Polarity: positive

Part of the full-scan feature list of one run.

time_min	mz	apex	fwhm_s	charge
17.94	176.979	1.5e1	8	-
17.94	206.432	1.3e1	6	-
17.94	195.994	9.1e0	5	-
17.94	671.674	8.1e0	5	-
17.95	125.474	1.0e1	6	-
17.95	110.964	6.1e0	3	-
17.95	141.849	4.1e0	6	-
17.96	199.988	2.1e1	4	-
17.96	404.813	1.7e1	4	-
17.96	525.727	1.5e1	3	-
17.96	111.520	1.3e1	8	-
17.96	124.959	1.3e1	6	-
17.96	376.797	1.1e1	5	-
17.97	201.005	2.6e1	6	-
17.97	409.797	1.8e1	3	-
17.97	165.988	1.6e1	5	-
17.97	642.654	1.3e1	5	-
17.97	380.805	1.1e1	5	-
17.98	141.002	1.6e1	7	-
17.98	218.871	1.6e1	4	-
17.98	136.462	1.5e1	10	-
17.98	523.740	1.2e1	4	-
17.99	109.023	2.4e1	7	-
17.99	108.966	8.1e0	4	-
17.99	193.934	4.1e0	3	-
17.99	184.986	3.2e1	6	-
18.00	256.893	2.9e1	5	-
18.01	126.972	2.5e1	12	-
18.01	213.894	1.1e1	7	-
18.01	482.722	1.0e1	5	-
18.01	178.994	1.0e1	3	-
18.01	317.347	6.9e0	5	-
18.03	149.958	3.4e1	7	-
18.03	276.897	3.1e1	9	-
18.03	285.897	2.4e1	7	-
18.03	301.888	2.1e1	4	-
18.03	131.969	1.5e1	5	-
18.03	125.468	1.3e1	4	-
18.03	113.015	1.0e1	5	-
18.04	238.375	1.9e1	3	-
18.04	127.461	1.5e1	4	-
18.04	510.830	8.1e0	3	-
18.05	143.963	3.5e1	4	-
18.05	146.970	1.6e1	7	-
18.05	260.877	2.6e1	6	-
18.05	153.001	2.0e1	8	-
18.05	185.920	1.6e1	6	2
18.05	187.958	1.1e1	5	-
18.06	247.872	2.0e1	3	-
18.06	136.469	1.3e1	5	-
18.07	318.799	3.4e1	8	-
18.07	103.957	7.1e0	8	-
18.08	158.001	1.0e1	4	-
18.08	153.956	9.1e0	5	-
18.08	163.944	6.1e0	4	-
18.09	263.869	3.2e1	3	-
18.09	129.961	1.5e1	4	-
18.09	185.927	1.0e1	4	-
18.09	151.950	9.2e0	5	-
18.09	527.714	5.1e0	3	-
18.10	256.891	3.3e1	5	-
18.10	318.798	3.1e1	6	-
18.10	276.905	2.7e1	8	-
18.10	509.721	3.1e1	10	-
18.10	112.020	2.2e1	7	-
18.10	410.799	1.4e1	6	-
18.10	113.895	5.7e0	3	-
18.11	235.874	1.0e1	7	-
18.11	148.466	9.1e0	4	-
18.11	100.017	8.8e0	3	-
18.11	277.857	3.6e0	6	-
18.12	200.997	1.9e1	5	-
18.13	512.825	1.9e1	5	-
18.13	100.508	1.7e1	4	-
18.13	109.020	9.9e0	3	-
18.14	136.462	7.1e0	9	-
18.15	453.782	2.8e1	8	-
18.15	285.896	1.8e1	3	-
18.15	238.372	1.6e1	5	-
18.16	201.008	1.1e1	5	-
18.16	127.461	1.0e1	2	-
18.16	171.996	1.9e1	7	-
18.16	187.967	9.1e0	5	-
18.17	140.956	1.9e1	4	-
18.17	247.943	5.1e0	8	-
18.17	113.911	3.0e0	5	-
18.18	300.909	1.1e1	5	-
18.18	141.002	1.0e1	3	-
18.19	127.970	8.1e0	3	-
18.19	111.523	8.0e0	4	-
18.20	570.713	5.1e0	4	-
18.21	261.877	1.1e1	6	-
18.21	398.761	5.1e0	6	-
18.22	193.926	1.2e1	5	-
18.23	276.897	2.2e1	4	-
18.23	125.968	8.1e0	6	-
18.24	263.874	2.8e1	10	-
18.24	247.873	9.8e0	6	-
18.25	217.860	6.6e0	4	-
18.25	138.481	3.0e0	4	-
18.26	160.973	8.1e0	6	-
18.27	304.897	2.4e1	4	-
18.27	294.890	8.1e0	4	-
18.27	102.093	4.1e0	6	-
18.27	169.976	9.5e0	4	-
18.28	108.956	8.1e0	3	-
18.28	101.965	6.1e0	10	-
18.28	153.954	5.6e0	6	-
18.28	141.885	3.0e0	6	-
18.29	112.962	1.8e1	8	-
18.32	115.969	2.6e1	4	-
18.32	111.020	2.4e1	3	-
18.32	171.999	1.3e1	6	-
18.32	127.978	6.1e0	3	-
18.32	142.760	3.0e0	5	-
18.35	193.924	1.2e1	5	-
18.35	131.942	7.9e0	4	-
18.35	100.009	4.1e0	3	-
18.36	107.950	9.6e0	5	-
18.36	142.559	2.0e0	6	-
18.37	276.899	1.4e1	4	-
18.38	217.860	8.1e0	4	-
18.38	185.995	4.1e0	3	-
18.38	111.025	1.4e1	3	-
18.38	334.878	6.1e0	4	-
18.39	408.793	2.7e1	4	-
18.39	144.984	7.1e0	4	-
18.39	124.957	7.0e0	3	-
18.39	112.019	6.1e0	4	-
18.39	109.961	4.1e0	2	-
18.39	108.961	3.0e0	3	-
18.40	263.871	2.7e1	3	-
18.40	118.946	1.7e1	8	-
18.40	131.972	9.1e0	10	-
18.40	597.666	4.1e0	4	-
18.42	235.878	1.0e1	4	-
18.42	155.980	7.1e0	4	-
18.42	169.982	5.8e0	5	-
18.42	102.014	5.1e0	5	-
18.42	293.835	4.1e0	4	-
18.43	156.966	1.3e1	3	-
18.43	149.950	7.2e0	6	-
18.43	154.967	1.7e1	11	-
18.43	451.799	3.0e0	6	-
18.44	287.897	1.7e1	3	-
18.44	137.963	6.1e0	6	-
18.46	408.800	2.6e1	6	-
18.48	153.947	9.7e0	4	-
18.48	101.971	4.1e0	6	-
18.49	135.948	1.6e1	7	-
18.49	146.937	1.4e1	3	-
18.49	156.969	1.3e1	3	-
18.50	163.941	1.4e1	5	-
18.52	117.937	2.7e1	15	-
18.52	114.972	2.2e1	5	-
18.52	247.865	7.1e0	3	-
18.52	149.956	7.1e0	5	-
18.52	108.960	5.1e0	3	-
18.54	102.093	7.1e0	4	-
18.54	471.820	6.1e0	4	-
18.54	441.795	3.0e0	4	-
18.54	193.922	1.6e1	7	-
18.54	410.782	5.1e0	5	-
18.54	147.952	5.1e0	5	-
18.54	138.967	3.0e0	5	-
18.56	116.951	4.1e0	4	-
18.58	114.968	2.3e1	5	-
18.58	304.903	1.0e1	6	-
18.60	131.980	5.1e0	5	-
18.60	102.010	4.1e0	5	-
18.60	125.956	3.0e0	4	-
18.60	185.987	4.1e0	5	-
18.61	117.936	2.5e1	5	-
18.61	303.892	1.1e1	5	-
18.61	259.892	9.4e0	4	-
18.61	116.956	6.1e0	5	-
18.61	136.969	4.1e0	4	-
18.61	130.012	4.1e0	4	-
18.62	257.905	3.0e0	6	-
18.63	118.944	3.6e1	10	-
18.63	263.873	1.8e1	8	-
18.63	135.948	1.8e1	5	-
18.63	297.097	3.0e0	3	-
18.64	236.949	8.1e0	4	-
18.64	126.969	6.1e0	4	-
18.65	107.959	1.4e1	7	-
18.65	453.785	1.2e1	7	-
18.65	105.963	6.1e0	3	-
18.65	142.966	3.1e1	10	-
18.65	241.891	1.9e1	5	-
18.66	111.970	1.1e1	5	-
18.66	252.870	3.0e0	3	-
18.68	145.934	3.2e1	4	-
18.69	112.964	1.0e1	7	-
18.69	125.962	5.7e0	7	-
18.70	103.961	4.1e0	5	-
18.71	107.954	1.5e1	10	-
18.71	100.938	1.1e1	3	-
18.71	154.966	1.1e1	5	-
18.71	101.967	6.1e0	4	-
